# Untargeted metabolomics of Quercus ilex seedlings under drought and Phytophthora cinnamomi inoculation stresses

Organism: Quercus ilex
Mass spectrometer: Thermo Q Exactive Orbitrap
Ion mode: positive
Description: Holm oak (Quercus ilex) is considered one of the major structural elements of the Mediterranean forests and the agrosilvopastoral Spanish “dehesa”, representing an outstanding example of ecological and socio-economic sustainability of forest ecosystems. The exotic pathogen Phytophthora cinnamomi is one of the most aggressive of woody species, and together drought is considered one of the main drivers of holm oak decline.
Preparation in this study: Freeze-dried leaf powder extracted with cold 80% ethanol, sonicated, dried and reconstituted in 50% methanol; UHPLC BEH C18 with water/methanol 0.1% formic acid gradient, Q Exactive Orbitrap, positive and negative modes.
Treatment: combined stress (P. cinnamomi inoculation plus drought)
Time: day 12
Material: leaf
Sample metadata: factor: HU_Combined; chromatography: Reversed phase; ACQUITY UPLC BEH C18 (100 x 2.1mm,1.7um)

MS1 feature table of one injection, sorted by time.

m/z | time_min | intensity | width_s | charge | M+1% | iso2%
127.015 | 13.26 | 1.1e7 | 2 | 1 | 3 | -
182.902 | 13.28 | 1.8e6 | 6 | - | - | -
139.054 | 13.28 | 1.3e7 | 7 | 1 | 4 | -
153.034 | 13.30 | 4.4e6 | 13 | - | - | -
216.956 | 13.30 | 2.6e6 | 16 | - | - | -
192.008 | 13.30 | 1.7e6 | 7 | - | - | -
159.982 | 13.30 | 1.6e6 | 7 | - | - | -
149.002 | 13.30 | 6.0e6 | 14 | - | - | -
185.042 | 13.32 | 3.1e6 | 10 | 1 | 7 | -
282.279 | 13.32 | 1.5e6 | 8 | - | - | -
113.000 | 13.32 | 2.0e6 | 25 | - | - | -
125.039 | 13.33 | 1.4e7 | 19 | - | - | -
131.010 | 13.34 | 1.2e7 | 16 | - | - | -
182.023 | 13.34 | 5.4e6 | 11 | 1 | 5 | -
149.997 | 13.37 | 4.7e6 | 14 | - | - | -
313.925 | 13.37 | 1.9e6 | 16 | - | - | -
230.935 | 13.37 | 1.9e6 | 18 | - | - | -
172.032 | 13.37 | 3.4e6 | 18 | 1 | 7 | 74
119.987 | 13.37 | 3.1e6 | 17 | - | - | -
182.102 | 13.39 | 1.6e6 | 27 | - | - | -
215.948 | 13.39 | 1.3e7 | 21 | - | - | -
136.989 | 13.39 | 8.4e6 | 18 | 1 | 3 | -
238.979 | 13.39 | 4.5e6 | 19 | - | - | -
247.974 | 13.39 | 4.4e6 | 12 | - | - | -
171.033 | 13.39 | 3.6e6 | 17 | - | - | -
194.007 | 13.39 | 1.7e6 | 16 | - | - | -
168.008 | 13.40 | 2.2e6 | 21 | - | - | -
129.054 | 13.42 | 3.9e6 | 9 | - | - | -
127.979 | 13.44 | 4.4e6 | 32 | - | - | -
281.898 | 13.44 | 2.5e6 | 40 | - | - | -
261.953 | 13.44 | 2.9e6 | 24 | - | - | -
123.117 | 13.45 | 1.4e6 | 53 | - | - | -
161.981 | 13.46 | 4.0e6 | 36 | 1 | 4 | 10
164.977 | 13.46 | 1.4e6 | 32 | - | - | -
129.054 | 13.47 | 4.4e6 | 3 | - | - | -
150.969 | 13.50 | 2.3e6 | 50 | - | - | -
145.990 | 13.51 | 1.5e6 | 39 | - | - | -
145.049 | 13.54 | 9.8e6 | 52 | - | - | -
111.023 | 13.54 | 1.5e6 | 8 | - | - | -
129.054 | 13.55 | 4.7e6 | 5 | - | - | -
104.963 | 13.56 | 7.7e6 | 37 | - | - | -
111.023 | 13.58 | 1.6e6 | 2 | - | - | -
122.974 | 13.60 | 1.9e6 | 38 | - | - | -
129.054 | 13.64 | 4.6e6 | 4 | - | - | -
129.054 | 13.66 | 4.4e6 | 3 | - | - | -
129.054 | 13.70 | 4.4e6 | 1 | - | - | -
129.054 | 13.72 | 4.3e6 | 3 | - | - | -
129.054 | 13.77 | 4.1e6 | 2 | - | - | -
129.054 | 13.86 | 4.0e6 | 2 | - | - | -
129.054 | 13.90 | 4.0e6 | 4 | - | - | -
129.054 | 14.00 | 4.0e6 | 4 | - | - | -
129.054 | 14.14 | 3.9e6 | 6 | - | - | -
129.054 | 14.25 | 3.8e6 | 4 | - | - | -
129.054 | 14.32 | 3.7e6 | 6 | - | - | -
129.054 | 14.37 | 3.5e6 | 2 | - | - | -
129.054 | 14.41 | 3.5e6 | 2 | - | - | -
129.054 | 14.46 | 3.4e6 | 4 | - | - | -
116.986 | 14.50 | 1.7e6 | 1 | - | - | -
116.986 | 14.60 | 1.8e6 | 6 | - | - | -
116.986 | 14.67 | 2.0e6 | 2 | - | - | -
116.986 | 14.76 | 2.0e6 | 1 | - | - | -
116.986 | 14.83 | 2.2e6 | 9 | - | - | -
